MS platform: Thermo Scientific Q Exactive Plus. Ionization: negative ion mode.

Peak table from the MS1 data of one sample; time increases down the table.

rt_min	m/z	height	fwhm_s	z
9.84	413.2553	6.1e5	3	1
9.84	466.1992	1.0e5	3	1
9.85	288.1281	1.9e5	5	1
9.88	781.4097	1.6e5	4	1
9.89	442.1912	5.7e5	4	1
9.90	469.2814	4.2e5	3	1
9.90	781.4618	3.2e5	3	1
9.90	423.2759	2.1e5	3	1
9.90	567.3006	1.5e5	3	1
9.91	146.9662	5.4e5	6	-
9.92	827.4173	7.1e5	3	1
9.92	279.6148	3.7e5	13	-
9.92	468.2149	1.7e5	3	1
9.92	359.1719	1.1e5	4	1
9.92	112.9858	1.2e6	4	-
9.92	445.1909	1.8e5	4	1
9.93	392.2120	3.9e5	4	1
9.93	450.2981	2.5e5	3	1
9.94	280.1165	1.1e5	13	-
9.95	89.0246	1.2e6	3	-
9.95	383.1540	2.4e5	4	1
9.95	751.3622	1.1e5	4	1
9.96	501.2107	9.3e5	3	1
9.96	458.2767	2.2e5	10	1
9.97	544.3400	1.9e5	3	1
9.98	391.1897	5.3e5	4	1
9.98	651.3869	1.0e5	4	1
9.98	267.1243	5.0e5	5	1
9.98	412.1805	1.8e5	4	1
9.98	825.4376	1.4e5	3	1
10.00	565.3237	9.8e5	4	1
10.00	146.9662	5.8e5	5	-
10.00	441.1561	1.1e5	3	1
10.00	617.2822	5.3e5	3	2
10.00	443.1753	1.2e5	4	1
10.01	112.9858	1.2e6	8	-
10.02	411.2396	2.2e5	3	1
10.03	871.4701	6.2e5	3	1
10.03	485.2159	2.9e5	3	1
10.04	513.3444	1.3e5	3	1
10.06	535.3765	2.2e5	3	1
10.06	450.2982	2.4e5	2	1
10.06	468.2150	1.2e5	3	1
10.08	469.2815	1.5e5	3	1
10.09	869.4909	1.2e5	4	1
10.10	112.9857	1.2e6	4	-
10.11	276.1279	6.2e5	4	1
10.11	211.1344	1.3e5	4	1
10.12	146.9662	6.2e5	9	-
10.13	915.4983	5.4e5	3	1
10.14	453.2862	1.0e6	3	1
10.14	491.2869	5.3e5	13	1
10.14	421.0605	2.1e5	4	1
10.14	475.2683	1.0e5	3	1
10.15	112.9857	1.2e6	2	-
10.16	515.2507	1.9e5	3	2
10.18	281.0887	3.0e5	3	1
10.18	617.2821	9.2e5	3	2
10.19	411.2395	4.6e5	4	1
10.19	441.1561	1.7e5	4	1
10.19	594.2795	1.1e5	3	2
10.20	385.1874	2.4e5	6	1
10.20	509.2699	2.1e5	3	1
10.20	631.2782	1.4e5	3	1
10.22	959.5091	5.0e5	3	1
10.23	1107.5465	1.0e5	3	1
10.24	350.1648	2.1e5	4	1
10.25	373.1872	1.7e5	6	1
10.25	381.2288	1.1e5	5	1
10.26	255.1607	1.1e5	4	-
10.27	523.1926	3.0e5	3	1
10.27	213.1136	2.0e5	3	1
10.27	567.3001	1.8e5	4	1
10.27	450.2979	1.6e5	3	1
10.27	375.1488	1.3e5	3	1
10.27	957.5298	1.2e5	3	1
10.29	453.2863	1.9e5	3	1
10.29	407.2807	1.8e5	4	1
10.29	583.2568	1.1e5	3	1
10.30	146.9661	1.1e6	10	-
10.30	339.0489	6.5e5	4	1
10.30	543.1303	4.7e5	3	1
10.30	356.0781	1.5e5	4	1
10.30	536.2556	1.4e5	3	2
10.30	416.9920	1.3e5	4	1
10.30	464.3022	1.2e5	3	-
10.30	324.0880	3.7e5	4	1
10.30	602.2767	2.3e5	3	2
10.30	101.9810	2.2e5	48	-
10.30	178.9782	1.1e5	246	-
10.31	1003.5363	4.9e5	3	1
10.31	421.2599	1.6e5	3	1
10.31	467.2653	1.2e5	3	1
10.35	498.2902	3.6e5	3	1
10.35	535.3760	3.4e5	2	1
10.36	225.1137	1.3e5	8	1
10.37	431.1386	1.6e5	4	1
10.38	549.3442	2.0e5	3	1
10.38	503.3385	2.0e5	3	1
10.39	293.1036	3.9e5	4	1
10.39	1047.5648	3.4e5	3	1
10.39	272.1297	1.7e5	4	1
10.41	484.2745	2.0e5	3	1
10.42	485.2221	2.4e5	3	1
10.42	381.2289	1.0e5	3	1
10.43	448.2380	1.4e5	13	1
10.46	332.1543	1.1e5	4	1
10.48	514.2848	1.0e6	3	1
10.48	1091.5718	3.1e5	3	1
10.50	449.2761	4.0e5	6	1
10.50	426.1961	4.0e5	3	1
10.51	945.5077	3.0e5	3	1
10.53	329.2337	1.0e5	4	1
10.54	392.2116	7.0e5	3	1
10.56	1135.5988	2.4e5	4	1
10.56	493.2554	1.5e5	3	2
10.56	227.1293	1.2e5	4	1
10.57	146.9661	5.7e5	8	-
10.58	273.0773	1.2e6	4	1
10.58	354.0988	2.8e5	3	1
10.59	451.2706	4.0e5	3	1
10.60	351.2182	1.5e5	3	1
10.60	271.0617	1.1e6	4	1
10.61	485.2223	2.2e5	4	1
10.62	1179.6264	1.6e5	3	1
10.64	146.9662	6.5e5	4	-
10.65	531.3005	1.1e5	3	1
10.66	280.6225	1.1e5	19	-
10.66	101.9809	2.5e5	48	-
10.66	487.2377	1.8e5	3	1
10.67	146.9661	7.9e5	3	-
10.67	485.1857	2.0e5	4	1
10.67	345.2286	1.5e5	3	1
10.67	337.0335	1.4e5	4	1
10.67	1091.5724	1.0e5	4	1
10.69	387.2030	2.3e5	3	1
10.71	215.1291	4.2e5	4	1
10.71	146.9661	6.5e5	2	-
10.72	112.9857	1.3e6	4	-
10.72	432.2429	1.6e5	3	1
10.72	357.0868	1.3e5	3	1
10.73	371.1174	1.5e5	4	1
10.73	514.2849	1.3e5	3	1
10.74	373.1330	5.0e5	4	1
10.74	478.2944	1.5e5	3	-
10.74	403.1894	1.1e5	3	1
10.75	695.4017	6.2e5	3	1
10.75	427.1800	5.4e5	4	1
10.75	227.1293	1.2e5	4	1
10.75	536.2555	1.0e5	3	2
10.75	331.2495	1.2e5	3	1
10.76	607.3144	1.7e5	4	1
10.76	329.2339	1.1e5	4	1
10.77	327.2182	4.3e5	9	1
10.78	378.1023	2.2e5	4	1
10.79	469.2813	5.0e5	3	1
10.79	423.2757	1.6e5	3	1
10.82	478.2946	1.8e5	3	1
10.83	415.1438	1.0e5	4	1
10.84	146.9662	6.4e5	7	-
10.85	471.2426	8.3e5	4	1
10.87	499.3283	1.2e5	4	1
10.87	129.9759	1.2e5	96	-
10.88	329.0671	4.8e5	4	1
10.89	452.3134	1.7e5	3	1
10.90	293.1398	4.6e5	3	1
10.90	521.3238	3.1e5	3	1
10.90	536.2555	3.1e5	3	2
10.90	667.4068	1.7e5	3	1
10.90	1027.5530	1.5e5	3	1
10.90	478.2943	1.3e5	3	1
10.90	115.0401	1.2e5	5	-
10.91	276.1277	5.1e5	4	1
10.92	527.2687	1.3e5	4	1
10.92	467.2419	3.0e5	6	1
10.92	415.2163	1.6e5	3	1
10.93	299.0564	1.9e5	5	1
10.94	446.2763	3.7e5	3	1
10.94	404.2739	2.0e5	13	1
10.94	334.1698	1.7e5	6	1
10.94	331.2494	1.4e5	4	1
10.95	432.2428	4.8e5	3	1
10.95	367.2105	4.7e5	3	1
10.95	511.2854	3.8e5	3	1
10.95	408.2243	2.7e5	3	1
10.95	430.2062	1.1e5	3	1
10.96	587.2881	3.0e5	3	1
10.97	535.3398	3.8e5	3	1
10.97	437.0551	1.5e5	5	1
10.97	401.0882	1.3e5	3	1
10.98	551.3344	1.3e5	3	1
10.99	487.2471	3.0e5	3	1
10.99	517.2844	1.1e5	3	1
11.01	290.1435	9.3e5	5	1
11.01	783.4405	2.1e5	4	1
11.01	554.3158	1.4e5	3	1
11.01	503.2262	1.4e5	3	1
11.01	391.1897	1.1e5	8	-
11.02	403.2704	8.5e5	13	-
11.02	426.1961	2.1e5	3	1
11.02	553.3212	1.1e5	4	-
11.04	201.1499	1.1e5	4	1
11.05	945.5080	2.0e5	4	1
11.06	423.2756	4.4e5	4	1
11.06	283.1190	4.3e5	4	1
11.07	469.2808	3.9e5	3	-
11.07	430.2273	1.7e5	3	1
11.09	811.4727	5.6e5	3	1
11.09	242.1765	7.3e5	4	1
11.09	464.1829	4.1e5	3	1
11.09	91.0038	2.0e5	651	-
11.09	513.2896	1.4e5	3	1
11.09	397.2598	1.3e5	4	1
11.09	308.1380	1.2e5	24	2
11.10	467.2419	3.4e5	6	1
11.10	191.0352	1.5e5	4	-
11.10	414.2323	1.1e5	4	1
11.10	466.2659	1.0e5	8	1
11.11	146.9661	8.9e5	16	-
11.11	492.2586	6.4e5	3	1
11.11	837.5990	6.3e5	2	1
11.11	443.2574	5.6e5	3	1
11.11	385.1331	5.3e5	4	1
11.11	579.3293	3.1e5	2	1
11.11	327.2181	1.9e5	3	1
11.11	514.2783	1.8e5	3	1
11.11	90.6212	1.7e5	2	-
11.11	507.2055	1.7e5	3	1
11.11	497.3127	1.6e5	3	1
11.11	405.2649	1.4e5	3	1
11.11	436.2475	1.4e5	3	1
11.11	361.2059	1.3e5	3	1
11.11	717.3969	1.1e5	2	2
11.11	553.2106	1.1e5	3	1
11.11	465.2390	1.0e5	3	1
11.12	536.2556	6.6e5	3	2
11.12	513.2529	1.4e5	3	2
11.12	1027.5525	1.3e5	3	1
11.12	543.2558	1.2e5	4	1
11.12	97.4393	1.1e5	3	-
11.13	445.1145	7.2e5	3	1
11.13	478.2944	2.2e5	3	1
11.14	329.2338	1.2e5	3	1
11.16	638.2872	1.6e5	3	2
11.17	485.2153	1.5e5	3	1
11.17	394.2449	1.3e5	3	1
11.17	432.2430	1.1e5	4	-
11.18	471.2425	5.5e5	3	1
11.18	341.1033	5.5e5	3	1
11.19	535.1462	4.3e5	4	1
11.20	89.0245	1.3e6	2	-
11.20	451.2704	8.2e5	3	1
11.20	283.1554	2.3e5	3	1
11.20	423.2757	2.3e5	3	1
11.20	519.3808	1.2e5	2	1
11.20	528.3004	3.3e5	3	1
11.22	521.3238	3.1e5	3	1
11.24	513.3436	3.9e5	3	1
11.24	397.2057	1.5e5	3	1
11.24	466.1986	1.4e5	3	1
11.24	227.1292	1.3e5	4	1
11.25	649.3962	2.0e5	3	1
11.25	494.3127	1.1e5	4	1
11.25	469.2269	1.3e5	4	1
11.25	336.1600	1.2e5	9	2
11.26	467.2419	5.0e5	3	1
11.26	379.0439	3.1e5	3	1
11.27	116.9286	3.4e5	55	-
11.27	565.2843	1.7e5	3	1
11.28	257.1763	3.8e5	3	1
11.28	405.2650	2.6e5	3	1
11.29	522.3077	3.8e5	3	1
11.31	470.2219	2.5e5	3	1
11.31	781.4609	1.9e5	3	1
11.31	553.3389	1.8e5	3	1
11.31	423.2754	1.5e5	3	1
11.31	436.2319	1.4e5	4	1
11.31	469.2811	1.1e5	3	-
11.31	304.1591	1.0e5	5	1
11.31	392.2295	8.5e5	7	1
11.31	397.2210	5.8e5	4	1
11.31	414.2500	3.4e5	7	1
11.31	365.2102	1.7e5	5	1
11.31	605.2986	1.6e5	3	1
11.31	572.3266	1.4e5	2	1
11.31	414.2114	1.3e5	4	1
11.31	429.1584	1.1e5	8	1
11.31	659.4742	1.0e5	3	1
11.33	931.5456	1.9e5	3	1
11.33	731.3288	1.1e5	4	1
11.34	469.0756	7.3e5	3	1
11.34	464.0838	3.7e5	3	1
11.34	486.0658	3.3e5	3	1
11.34	121.0294	2.7e5	14	-
11.34	501.0131	1.7e5	3	1
11.34	508.0865	1.6e5	3	1
11.34	517.2845	1.4e5	3	1
11.34	486.1042	1.1e5	3	-
11.36	536.3235	9.2e5	3	1
11.36	499.3282	7.3e5	3	1
11.36	482.2529	3.5e5	3	1
11.36	227.1292	1.1e5	4	-
11.37	416.2480	6.7e5	3	1
11.37	480.3101	5.1e5	3	1
11.37	438.2632	2.0e5	3	1
11.37	610.3603	1.7e5	3	-
11.39	316.1591	2.8e5	6	1
11.39	421.1306	2.3e5	4	1
11.39	467.2419	1.2e5	3	-
11.40	572.3265	4.3e5	3	1
11.40	484.2018	2.4e5	4	1
11.40	519.3807	1.0e5	3	-
11.41	146.9661	9.2e5	14	-
11.41	569.3335	4.9e5	3	1
11.41	605.2985	3.2e5	3	1
11.41	301.2023	2.2e5	4	1
11.41	469.2810	2.2e5	3	1
11.43	530.1307	5.4e5	3	1
11.43	481.0912	3.9e5	3	1
11.43	483.3335	1.5e5	2	1
11.43	129.9759	1.3e5	41	-
11.44	375.1849	1.1e6	4	1
11.44	373.2599	2.5e5	3	1
11.44	469.2273	1.2e5	4	1
11.44	445.1143	9.4e5	3	1
11.44	508.3282	7.1e5	3	1
11.44	239.0928	3.0e5	3	1
11.44	414.2323	1.2e5	3	1
11.44	169.0872	1.1e5	4	-
11.45	510.2535	4.9e5	3	1
11.45	257.0824	1.2e5	3	1
11.45	254.6233	1.2e5	3	2
11.46	555.3114	4.7e5	3	1
11.46	355.1678	2.1e5	3	2
11.49	416.2482	4.3e5	3	-
11.50	207.9189	1.6e5	14	-
11.50	241.8994	1.3e5	4	-
11.51	569.3339	5.7e5	2	1
11.51	783.4409	3.1e5	3	1
11.51	327.2181	2.7e5	5	1
11.51	552.1367	1.4e5	2	1
11.51	483.2066	1.1e5	3	1
11.52	489.1408	4.8e5	2	1
11.52	1061.5585	2.3e5	3	1
11.53	572.3266	2.7e5	3	1
11.53	347.1538	1.1e5	3	-
11.54	464.3020	5.7e5	3	-
11.54	513.3437	4.1e5	3	1
11.56	813.4883	1.0e6	3	1
11.56	480.3093	9.2e5	4	-
11.56	440.2115	4.3e5	4	1
11.56	438.2629	3.7e5	3	1
11.56	767.4803	2.0e5	3	-
11.56	405.2051	1.2e5	4	1
11.57	503.3382	1.1e6	4	1
11.57	480.2796	1.1e6	4	1
11.57	549.3441	1.1e6	4	1
11.57	146.9661	7.6e5	6	-
11.57	459.0938	5.1e5	4	1
11.57	287.2232	4.0e5	5	1
11.57	769.4605	1.2e5	3	-
11.59	533.1671	3.7e5	4	1
11.59	503.1202	3.0e5	4	1
11.59	452.3022	2.0e5	4	-
11.60	610.3601	9.6e5	3	1
11.60	481.3165	3.6e5	6	1
11.60	366.1750	1.9e5	3	-
11.62	229.1448	2.2e5	3	-
11.62	301.1562	2.0e5	3	1
11.62	537.3262	1.8e5	3	1
11.62	549.1259	1.3e5	3	1
11.62	549.3552	1.3e5	2	-
11.63	471.2426	1.2e6	6	1
11.63	577.1932	3.6e5	3	1
11.64	89.0245	1.2e6	85	-
11.64	649.3961	1.2e6	3	1
11.64	475.2681	6.9e5	3	1
11.64	815.5922	6.4e5	2	1
11.64	492.2971	3.9e5	3	1
11.64	160.8422	2.9e5	8	-
11.64	470.2764	2.6e5	2	1
11.64	551.3054	1.9e5	7	1
11.64	553.2112	1.8e5	3	1
11.64	443.2572	1.5e5	2	-
11.64	1069.5447	1.2e5	2	1
11.64	507.2053	1.1e5	2	-
11.65	146.9661	1.1e6	6	-
11.65	547.1462	3.0e5	4	1
11.65	442.2814	3.0e5	8	-
11.65	162.8393	2.7e5	8	-
11.65	545.2794	1.9e5	4	1
11.65	713.3969	1.6e5	3	1
11.65	239.1292	1.4e5	2	-
11.65	542.3165	1.1e5	2	1
11.66	513.2897	4.3e5	3	1
11.66	307.1191	3.9e5	3	1
11.66	621.2193	3.1e5	3	1
11.66	637.1780	1.1e5	5	1
11.68	667.2247	1.2e6	3	1
11.68	513.3436	4.2e5	4	1
